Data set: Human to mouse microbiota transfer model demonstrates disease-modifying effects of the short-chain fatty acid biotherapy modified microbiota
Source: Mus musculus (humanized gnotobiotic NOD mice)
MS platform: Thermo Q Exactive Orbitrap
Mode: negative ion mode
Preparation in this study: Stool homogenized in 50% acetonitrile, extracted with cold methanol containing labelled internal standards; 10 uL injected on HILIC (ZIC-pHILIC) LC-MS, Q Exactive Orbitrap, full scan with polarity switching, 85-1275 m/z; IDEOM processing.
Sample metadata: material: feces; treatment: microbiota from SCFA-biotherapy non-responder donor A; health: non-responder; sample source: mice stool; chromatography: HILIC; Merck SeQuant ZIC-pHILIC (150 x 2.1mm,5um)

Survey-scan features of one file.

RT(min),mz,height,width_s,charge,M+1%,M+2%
11.47,171.052,3.7e5,11,-,-,-
11.47,243.135,3.0e5,13,-,-,-
11.47,301.125,2.9e5,42,-,-,-
11.49,515.327,4.6e5,22,-,-,-
11.49,236.023,2.9e5,15,-,-,-
11.50,209.012,1.3e6,17,-,-,-
11.50,432.150,5.7e5,90,-,-,-
11.50,282.097,3.0e5,78,-,-,-
11.50,143.059,2.9e5,17,-,-,-
11.50,386.092,2.8e5,15,-,-,-
11.52,267.050,6.5e5,43,-,-,-
11.52,150.042,5.2e5,15,-,-,-
11.52,389.171,4.2e5,20,-,-,-
11.52,303.144,2.7e5,59,-,-,-
11.54,172.061,1.3e6,20,-,-,-
11.54,203.013,3.3e5,12,-,-,-
11.54,495.145,2.7e5,15,-,-,-
11.55,514.324,1.5e6,25,-,-,-
11.55,175.061,1.4e6,45,-,-,-
11.55,185.093,6.6e5,21,-,-,-
11.55,126.987,4.2e5,12,-,-,-
11.55,345.098,3.3e5,18,-,-,-
11.55,282.110,3.2e5,20,-,-,-
11.55,314.072,3.0e5,13,-,-,-
11.55,169.018,2.9e5,11,-,-,-
11.55,402.139,2.8e5,16,-,-,-
11.55,158.082,2.8e5,60,-,-,-
11.57,292.049,1.1e6,15,-,-,-
11.57,186.077,8.7e5,45,-,-,-
11.57,313.105,8.0e5,20,-,-,-
11.57,199.025,6.5e5,17,-,-,-
11.57,258.109,5.5e5,39,-,-,-
11.57,184.098,4.5e5,19,-,-,-
11.57,239.067,2.9e5,22,-,-,-
11.57,505.157,2.8e5,7,-,-,-
11.58,173.057,2.6e6,20,1,6,-
11.58,197.045,1.5e6,17,-,-,-
11.58,225.064,5.7e5,18,-,-,-
11.58,353.084,4.4e5,17,-,-,-
11.58,276.048,4.4e5,28,-,-,-
11.58,349.090,3.9e5,29,-,-,-
11.58,740.491,3.5e5,29,-,-,-
11.58,170.057,3.3e5,14,-,-,-
11.58,191.020,3.2e5,19,-,-,-
11.58,291.073,2.8e5,8,-,-,-
11.60,216.113,2.0e6,18,-,-,-
11.60,259.130,2.0e6,21,1,12,-
11.60,343.162,1.7e6,17,1,17,-
11.60,171.041,1.2e6,15,-,-,-
11.60,223.028,4.0e5,15,-,-,-
11.61,121.029,4.2e5,19,-,-,-
11.61,415.181,3.5e5,68,-,-,-
11.63,283.079,1.0e6,14,-,-,-
11.63,187.109,8.8e5,15,-,-,-
11.63,256.166,4.0e5,14,-,-,-
11.63,180.066,3.7e5,22,-,-,-
11.63,217.036,3.7e5,34,-,-,-
11.64,253.035,2.2e6,15,1,15,-
11.64,202.119,5.5e5,18,-,-,-
11.64,511.177,4.7e5,19,-,-,-
11.64,385.110,3.9e5,25,-,-,-
11.64,87.009,3.8e5,20,-,-,-
11.64,165.055,3.5e5,53,-,-,-
11.64,343.102,3.4e5,40,-,-,-
11.64,238.095,2.9e5,27,-,-,-
11.64,325.090,2.7e5,14,-,-,-
11.64,293.113,2.7e5,16,-,-,-
11.66,147.030,1.2e6,16,-,-,-
11.66,321.061,9.9e5,19,-,-,-
11.66,129.019,9.0e5,16,-,-,-
11.66,268.094,3.8e5,15,-,-,-
11.66,249.109,2.9e5,15,-,-,-
11.67,193.071,1.3e6,32,-,-,-
11.67,310.095,1.1e6,37,-,-,-
11.67,275.089,7.5e5,40,-,-,-
11.67,223.072,4.1e5,15,-,-,-
11.67,190.012,3.3e5,21,-,-,-
11.67,256.059,3.0e5,19,-,-,-
11.69,414.139,5.8e5,32,-,-,-
11.69,320.077,4.0e5,23,-,-,-
11.69,360.128,3.1e5,40,-,-,-
11.69,182.057,3.1e5,12,-,-,-
11.69,172.991,2.8e5,16,-,-,-
11.72,228.051,4.8e5,36,-,-,-
11.72,116.035,4.6e5,24,-,-,-
11.72,272.090,4.6e5,20,-,-,-
11.72,311.099,3.5e5,17,-,-,-
11.72,164.035,3.0e5,22,-,-,-
11.72,468.171,2.7e5,25,-,-,-
11.73,211.028,9.9e5,13,-,-,-
11.73,198.088,3.3e5,22,-,-,-
11.73,277.129,2.7e5,18,-,-,-
11.75,153.039,2.1e6,17,2,18,-
11.75,167.035,6.8e5,15,-,-,-
11.75,269.078,6.1e5,14,-,-,-
11.75,325.115,3.2e5,19,-,-,-
11.75,330.117,2.9e5,37,-,-,-
11.75,213.040,2.9e5,14,-,-,-
11.75,300.072,2.7e5,19,-,-,-
11.76,322.115,7.2e5,21,-,-,-
